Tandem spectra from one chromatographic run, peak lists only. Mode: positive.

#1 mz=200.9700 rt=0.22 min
* 84.0809;38
* 84.9599;210
* 134.9988;248
* 141.1023;67
* 153.0097;121
* 162.9939;252
* 172.9781;123
* 190.9887;1000
* 191.9896;80
* 200.9728;215

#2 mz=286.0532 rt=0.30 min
* 114.0551;50
* 124.0758;32
* 154.0840;630
* 155.0878;76
* 168.1132;36
* 185.0922;1000
* 196.1084;34
* 240.1347;29
* 268.0427;37
* 286.0534;417

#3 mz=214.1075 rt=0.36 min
* 70.0654;1000
* 72.0811;386
* 81.0336;186
* 84.0810;583
* 150.0914;213
* 168.1018;448
* 172.0755;270
* 178.0858;195
* 196.0958;403
* 214.1051;912

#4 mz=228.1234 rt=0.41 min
* 70.0655;318
* 86.0966;365
* 99.0441;184
* 108.0445;245
* 112.0506;209
* 114.0551;230
* 154.0499;201
* 164.1070;163
* 182.1176;1000
* 228.1212;767

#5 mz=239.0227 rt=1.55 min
* 88.9839;50
* 141.8989;46
* 141.9673;56
* 221.0125;300
* 239.0226;1000

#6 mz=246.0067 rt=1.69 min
* 56.9652;79
* 86.0965;615
* 104.9861;45
* 174.0234;60
* 192.0336;80
* 206.0130;221
* 210.0441;365
* 220.0281;730
* 236.0231;315
* 238.0389;1000

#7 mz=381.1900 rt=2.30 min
* 70.0653;334
* 84.0810;440
* 86.0965;383
* 91.9100;256
* 110.0713;278
* 112.0151;269
* 141.9595;286
* 217.0642;1000

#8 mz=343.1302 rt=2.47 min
* 70.0655;64
* 86.0966;120
* 122.8902;58
* 129.1023;63
* 137.1079;68
* 268.9369;59
* 343.1311;1000

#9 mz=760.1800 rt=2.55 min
* 136.0818;75
* 146.8334;80
* 175.0390;446
* 181.0497;155
* 207.0650;1000
* 251.7232;73
* 322.0140;69
* 656.9836;74
* 690.1984;87
* 706.6066;75

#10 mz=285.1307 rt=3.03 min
* 72.0811;74
* 86.0968;65
* 102.1239;36
* 110.0714;56
* 132.9495;36
* 157.1334;141
* 185.1287;41
* 285.1310;1000

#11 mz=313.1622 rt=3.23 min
* 161.0598;40
* 191.0704;144
* 203.0702;160
* 221.0609;39
* 225.0909;42
* 239.0718;36
* 267.1034;128
* 271.0968;173
* 295.0962;177
* 313.1609;1000

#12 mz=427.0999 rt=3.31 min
* 147.0294;69
* 204.0385;68
* 246.0501;1000
* 298.9517;65
* 427.1006;303

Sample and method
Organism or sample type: Mus musculus
Mass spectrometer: Q Exactive
Social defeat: SHC
Strain: C57BL/6N
Latitude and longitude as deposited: 40.10 N, 107.25 W
Setting: chronic disruption of rhythms
Time: day 48
Treatment: vehicle (borate-buffered saline)
Method: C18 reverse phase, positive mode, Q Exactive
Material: feces
Study: ONR Primary - Stool
